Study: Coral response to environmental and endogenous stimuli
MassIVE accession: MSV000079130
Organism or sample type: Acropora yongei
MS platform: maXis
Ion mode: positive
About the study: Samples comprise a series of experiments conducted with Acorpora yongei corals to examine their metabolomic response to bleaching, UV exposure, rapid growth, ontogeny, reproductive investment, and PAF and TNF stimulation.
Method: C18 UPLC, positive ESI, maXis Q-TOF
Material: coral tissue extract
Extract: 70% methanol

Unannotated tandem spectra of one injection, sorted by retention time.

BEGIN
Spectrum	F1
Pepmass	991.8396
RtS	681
# m/z интенсивность
158.964 120
200.952 126
216.928 146
226.952 999
226.979 120
243.940 157
265.958 177
294.936 314
362.929 351
430.920 368
447.903 371
472.911 143
474.954 131
498.902 188
524.896 140
534.896 134
540.892 134
553.892 123
582.788 148
582.880 280
582.985 128
583.885 322
585.891 128
587.019 157
594.856 128
600.836 137
614.815 163
634.875 134
703.902 123
719.835 185
744.939 126
783.536 128
787.830 123
787.873 194
834.716 137
855.841 128
END

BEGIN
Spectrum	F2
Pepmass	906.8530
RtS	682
# m/z интенсивность
158.961 135
218.918 121
226.953 957
227.192 127
257.112 166
280.962 124
294.934 181
352.896 116
355.077 164
362.926 561
363.933 144
378.933 178
420.878 130
430.909 999
430.962 147
431.917 310
455.082 189
462.880 124
486.935 181
498.905 469
499.911 144
500.903 121
527.901 155
566.893 192
567.891 150
568.883 127
574.898 164
634.876 336
696.825 166
702.885 141
770.899 124
777.810 121
813.778 158
838.909 130
840.945 152
906.861 121
END

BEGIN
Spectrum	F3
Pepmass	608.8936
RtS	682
# m/z интенсивность
158.966 108
197.981 74
200.952 999
201.952 50
202.965 124
216.917 93
226.953 204
227.964 74
230.930 105
242.844 62
265.959 88
268.962 79
269.003 82
269.960 86
294.934 120
297.137 79
335.061 70
336.928 156
337.936 72
362.924 88
363.156 62
381.254 67
401.221 88
401.947 70
404.909 70
420.870 81
429.842 93
431.180 58
473.910 57
494.067 72
525.221 69
553.518 74
567.208 86
606.274 50
606.387 94
607.392 106
END

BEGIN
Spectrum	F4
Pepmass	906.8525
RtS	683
# m/z интенсивность
158.963 272
175.959 117
200.952 109
226.952 330
227.954 107
268.960 142
294.941 150
296.989 112
353.919 198
362.925 465
364.936 130
366.451 130
394.880 132
410.849 168
411.875 142
420.898 122
430.914 999
431.031 132
431.913 236
472.897 130
480.017 163
496.906 158
498.901 458
498.962 119
500.902 160
505.863 114
506.365 132
566.891 206
579.407 112
634.872 130
702.866 112
703.534 104
706.482 109
710.826 135
763.825 145
784.747 109
END

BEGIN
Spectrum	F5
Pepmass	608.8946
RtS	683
# m/z интенсивность
129.989 110
132.990 81
135.008 97
158.963 325
200.953 999
201.957 205
226.952 235
227.958 120
236.137 186
265.964 232
270.972 131
271.978 90
310.937 81
329.232 74
335.039 108
336.931 253
339.051 76
341.150 62
366.901 101
379.204 74
382.222 69
388.837 78
418.126 78
483.354 108
488.905 81
495.324 62
540.874 83
606.274 129
607.284 60
607.338 110
END

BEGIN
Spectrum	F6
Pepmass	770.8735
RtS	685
# m/z интенсивность
107.966 89
153.024 70
184.073 77
191.031 61
200.951 71
226.951 999
228.956 59
268.934 59
294.939 267
298.019 67
310.922 85
327.044 61
328.918 60
336.914 89
352.898 100
358.181 70
362.844 98
362.923 342
364.922 61
368.003 63
369.895 60
404.917 61
429.326 75
430.913 659
432.925 85
432.966 57
441.309 67
498.915 128
540.885 73
544.513 70
598.341 59
657.806 61
700.833 60
713.609 60
764.754 60
767.624 60
END

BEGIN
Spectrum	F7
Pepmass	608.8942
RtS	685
# m/z интенсивность
135.001 139
158.964 109
200.793 70
200.953 999
202.954 115
226.954 200
252.971 152
265.976 119
268.950 104
270.981 124
294.938 63
301.174 70
315.186 124
317.033 130
331.188 82
336.919 263
339.014 80
371.247 117
378.921 106
379.917 167
381.183 78
386.173 111
402.178 89
404.901 115
451.273 93
469.376 100
472.901 87
511.793 132
531.367 80
547.312 113
549.442 67
561.331 139
565.256 111
605.441 72
606.347 100
607.349 109
END

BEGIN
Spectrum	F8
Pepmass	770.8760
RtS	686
# m/z интенсивность
129.988 57
135.000 90
150.125 81
154.979 60
158.963 178
216.919 76
218.914 57
226.952 999
227.949 85
250.183 52
265.949 58
294.938 439
295.947 52
360.119 51
362.922 421
363.936 52
378.924 56
404.915 57
411.110 58
413.267 70
414.450 55
420.884 75
430.914 225
430.967 66
431.281 53
498.899 124
515.860 62
540.904 70
566.874 115
572.847 52
574.151 61
591.447 61
633.407 57
698.816 74
704.623 52
766.789 55
END

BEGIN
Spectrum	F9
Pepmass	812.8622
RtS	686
# m/z интенсивность
121.073 163
134.015 160
150.128 441
158.964 171
200.949 273
226.951 999
243.940 197
265.969 128
268.933 160
294.934 160
311.922 142
319.230 154
336.926 189
354.896 151
362.926 369
391.898 134
404.919 145
405.913 154
430.914 232
441.307 174
445.376 128
472.900 415
473.898 134
475.239 134
537.928 189
540.888 531
541.909 212
542.922 195
569.203 163
605.884 142
608.877 514
634.880 171
673.872 168
676.849 273
728.596 148
744.855 128
END

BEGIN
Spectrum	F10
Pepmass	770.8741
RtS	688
# m/z интенсивность
158.962 87
200.954 92
226.950 999
227.951 135
230.927 75
236.953 68
243.937 62
285.123 63
294.941 235
296.982 71
303.895 69
336.929 102
362.925 395
363.925 75
364.924 76
393.307 74
399.226 78
414.264 71
430.911 551
431.919 68
433.036 91
434.383 62
438.895 66
447.177 74
448.921 66
460.386 81
495.398 74
496.839 63
499.815 68
530.849 72
540.897 63
543.849 65
548.901 62
587.858 74
591.797 82
599.498 62
END

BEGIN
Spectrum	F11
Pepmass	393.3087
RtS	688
# m/z интенсивность
129.985 579
149.018 825
150.132 883
173.017 565
196.139 666
197.980 550
226.949 434
249.165 550
255.147 434
275.154 565
281.178 984
282.180 608
301.222 999
310.245 579
324.189 738
333.161 463
335.193 666
336.198 347
369.088 405
375.219 347
391.183 347
END

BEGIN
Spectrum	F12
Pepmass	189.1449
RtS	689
# m/z интенсивность
106.905 51
115.052 69
119.070 58
120.079 60
131.069 41
134.096 999
135.102 152
136.111 84
146.093 63
148.110 149
149.120 440
150.128 65
156.082 70
159.097 47
160.103 100
161.109 97
173.107 57
174.116 78
174.121 56
175.134 84
END

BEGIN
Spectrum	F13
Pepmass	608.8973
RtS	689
# m/z интенсивность
129.983 114
132.993 71
135.082 93
158.968 175
200.952 999
201.955 94
216.918 73
226.956 308
227.952 83
249.109 88
250.170 69
251.117 73
268.948 109
271.018 65
272.876 66
273.106 76
277.176 84
283.229 60
295.121 68
306.253 68
311.289 88
317.950 58
327.917 81
336.928 71
353.109 114
362.925 86
368.902 83
394.229 66
404.918 61
440.191 58
462.886 68
518.970 88
526.856 86
541.474 76
576.400 63
606.438 63
END

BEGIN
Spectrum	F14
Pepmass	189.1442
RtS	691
# m/z интенсивность
106.123 47
107.089 310
108.902 73
120.977 137
130.964 97
132.078 106
133.079 125
134.096 999
134.124 116
135.103 224
135.985 94
145.079 116
148.111 135
149.120 756
150.125 135
158.077 99
158.097 83
160.115 142
161.112 135
162.124 66
172.112 78
173.112 139
174.118 163
175.135 94
189.141 286
END

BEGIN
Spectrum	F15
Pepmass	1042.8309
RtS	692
# m/z интенсивность
158.965 174
216.926 168
226.952 498
242.925 197
311.923 190
352.894 136
362.935 193
363.933 133
393.280 130
404.932 124
416.869 216
430.914 999
432.945 155
437.908 127
490.846 152
498.894 393
500.928 143
504.847 155
515.898 165
525.384 146
566.885 511
634.876 244
643.834 124
671.949 133
685.449 130
693.864 200
702.863 212
703.881 143
704.853 136
719.885 136
770.845 320
771.859 152
828.369 212
864.772 127
905.774 155
1032.824 159
END

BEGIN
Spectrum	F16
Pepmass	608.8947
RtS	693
# m/z интенсивность
107.964 140
125.134 163
134.071 151
134.999 260
151.132 154
159.033 128
198.957 92
200.953 999
202.960 237
212.094 130
226.953 365
237.160 125
240.914 104
265.954 133
268.942 99
268.965 88
270.979 107
294.940 114
301.217 78
321.237 114
334.709 95
336.919 88
336.947 151
337.931 185
338.971 76
393.301 85
407.152 194
430.925 102
446.885 107
456.214 90
470.966 90
533.331 78
547.329 111
606.409 125
606.904 104
607.365 130
END

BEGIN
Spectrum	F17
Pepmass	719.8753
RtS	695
# m/z интенсивность
129.992 144
130.103 144
135.004 144
158.962 231
200.954 182
216.927 136
226.954 999
227.956 176
232.039 130
242.923 121
252.963 115
253.099 124
294.935 283
310.924 185
342.012 136
362.920 381
370.912 124
378.923 113
379.923 214
380.920 141
382.293 159
398.863 156
404.911 147
405.340 121
413.308 118
418.881 113
472.912 124
480.534 144
514.903 124
540.877 121
582.864 124
638.879 150
653.774 165
662.925 202
717.387 127
717.518 118
END

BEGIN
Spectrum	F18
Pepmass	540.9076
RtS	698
# m/z интенсивность
125.049 121
132.985 239
134.018 83
135.003 91
139.073 111
158.964 156
184.887 103
200.951 999
202.994 111
203.221 48
216.917 123
226.949 224
243.950 111
255.014 91
265.966 169
267.071 75
268.938 118
270.975 174
336.930 101
344.854 116
393.312 116
413.290 88
428.807 58
463.304 141
475.003 96
535.100 88
538.295 133
538.415 113
539.274 83
539.311 73
539.404 159
END

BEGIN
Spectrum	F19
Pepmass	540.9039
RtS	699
# m/z интенсивность
95.123 61
129.971 98
135.001 151
158.959 166
184.074 124
198.862 151
200.953 999
201.150 50
201.955 95
209.073 87
226.956 159
237.099 42
249.185 127
252.880 53
270.985 122
271.051 137
271.136 130
289.060 103
297.134 90
298.911 132
311.292 77
339.143 137
405.123 127
408.321 130
422.232 95
480.821 106
538.297 82
538.389 74
539.393 85
END

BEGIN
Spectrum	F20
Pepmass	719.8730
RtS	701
# m/z интенсивность
134.996 188
158.968 496
174.944 188
175.951 181
193.121 255
200.954 144
226.950 999
227.963 164
242.925 208
243.939 543
245.955 161
268.963 154
270.973 164
288.889 174
294.944 201
310.912 154
311.922 154
336.928 161
343.100 191
362.928 251
378.915 198
399.870 211
404.895 158
445.247 188
447.905 271
462.888 154
515.898 148
517.391 174
536.854 184
587.839 144
599.876 174
606.796 144
686.773 158
700.606 151
717.495 181
717.601 164
END

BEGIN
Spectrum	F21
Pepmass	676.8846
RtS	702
# m/z интенсивность
120.994 153
150.122 144
158.959 163
175.955 124
200.952 702
226.951 485
265.965 172
270.980 313
294.936 118
336.928 999
337.025 195
337.934 124
338.975 150
352.911 147
400.956 137
404.913 437
406.903 128
406.952 118
430.906 115
454.858 188
472.900 447
473.894 156
474.967 182
492.835 137
496.992 118
498.902 172
531.874 147
540.878 243
582.987 179
608.882 160
639.511 179
650.834 172
652.892 150
660.665 204
670.842 179
673.476 144
END

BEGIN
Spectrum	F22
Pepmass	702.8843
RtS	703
# m/z интенсивность
158.965 97
226.951 999
294.935 269
362.925 174
430.920 55
END

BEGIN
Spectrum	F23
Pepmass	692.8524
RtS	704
# m/z интенсивность
158.963 243
200.954 160
216.922 210
218.920 220
225.150 145
226.950 999
228.956 158
243.937 137
263.055 116
264.921 132
265.958 111
268.957 158
270.980 205
276.942 181
281.932 111
284.908 116
285.925 171
319.152 127
336.927 246
353.907 122
362.943 181
377.183 111
395.900 129
417.332 142
421.084 135
421.897 116
425.121 122
430.934 135
431.918 168
442.822 114
478.856 111
486.178 116
488.872 142
498.897 119
553.362 129
572.922 111
END

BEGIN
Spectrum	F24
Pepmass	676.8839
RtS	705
# m/z интенсивность
135.119 146
200.953 819
203.031 153
226.949 357
251.162 163
260.934 211
265.948 166
265.970 187
266.181 116
270.979 177
271.989 153
294.946 122
307.222 139
333.948 146
336.929 999
338.977 166
362.927 299
396.208 122
401.956 153
404.919 353
405.912 221
406.958 150
408.153 133
436.969 170
461.508 187
472.900 353
474.944 119
498.902 146
540.867 122
540.964 146
567.888 133
583.892 126
608.891 139
632.430 146
643.868 177
673.397 122
END

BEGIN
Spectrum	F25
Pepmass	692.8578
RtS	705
# m/z интенсивность
123.037 151
148.938 125
158.966 284
200.955 215
214.101 136
216.926 149
218.920 90
226.953 999
227.964 161
228.951 105
254.954 95
284.913 100
285.111 128
285.921 282
310.924 110
311.296 125
321.987 131
336.926 141
352.902 138
353.913 115
353.962 97
364.888 138
375.946 115
378.907 100
381.297 102
394.328 146
422.878 113
425.136 92
430.900 133
435.884 113
489.888 113
560.467 92
628.623 164
660.840 92
689.429 105
690.558 136
END

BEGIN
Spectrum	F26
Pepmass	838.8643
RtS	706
# m/z интенсивность
113.925 131
122.099 112
132.995 182
158.966 143
174.947 168
200.950 140
218.822 154
226.953 938
227.956 168
244.925 134
270.979 129
294.939 459
295.929 143
311.015 126
327.053 134
352.892 134
362.930 725
364.928 196
365.052 118
375.950 126
430.916 999
432.917 204
434.830 112
437.053 126
443.920 115
489.902 118
498.897 649
499.927 143
551.388 157
558.382 143
566.879 118
582.881 123
624.842 134
641.839 134
698.657 115
702.883 112
END

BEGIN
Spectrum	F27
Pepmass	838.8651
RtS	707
# m/z интенсивность
90.978 108
158.961 125
197.972 106
216.926 66
226.953 999
242.931 101
265.957 89
270.976 91
285.931 103
294.937 331
295.941 105
328.002 67
354.894 110
362.926 991
363.930 147
366.082 83
384.092 73
388.880 67
430.912 805
431.916 81
434.928 76
464.865 76
497.936 67
498.900 304
503.074 113
544.900 69
566.889 154
568.906 79
583.861 69
634.888 71
645.119 73
659.472 86
683.842 66
700.707 79
741.122 91
835.477 81
END

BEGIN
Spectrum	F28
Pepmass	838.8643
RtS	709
# m/z интенсивность
158.965 220
173.080 97
181.046 102
226.951 999
227.957 80
243.936 78
294.943 191
311.015 102
326.923 99
362.930 534
363.936 92
364.926 84
365.097 77
366.178 97
412.846 80
429.236 99
430.913 711
431.919 82
432.903 94
432.964 77
434.891 80
452.882 94
498.901 363
499.893 77
566.902 73
573.850 73
625.886 78
634.876 128
636.345 94
671.693 75
694.863 77
702.868 75
770.853 140
772.847 75
817.605 75
829.839 75
END

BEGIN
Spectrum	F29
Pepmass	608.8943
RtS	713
# m/z интенсивность
200.953 805
201.953 213
202.956 142
226.952 450
265.960 307
267.973 149
268.948 142
270.972 175
334.963 165
336.928 999
337.123 188
339.102 152
361.035 84
378.926 133
379.910 94
402.834 136
404.914 475
406.946 158
431.916 136
447.902 213
469.925 181
472.902 103
472.967 178
474.917 139
474.973 133
475.906 100
476.327 103
485.409 107
508.261 129
523.130 110
534.263 74
534.852 133
550.484 81
562.975 152
576.866 129
606.436 149
END

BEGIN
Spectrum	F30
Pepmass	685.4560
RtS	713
# m/z интенсивность
158.962 396
160.973 380
200.950 768
216.926 355
226.950 999
243.937 471
265.964 372
283.108 330
294.929 396
327.109 347
336.929 339
343.883 471
344.031 363
344.862 306
349.400 380
352.913 438
362.930 347
372.284 314
379.922 289
391.326 339
395.185 487
401.951 628
410.880 611
422.877 314
427.378 306
432.913 405
447.897 289
472.892 330
537.908 355
565.755 297
569.705 355
587.541 355
605.320 355
627.419 363
682.651 355
683.627 471
END
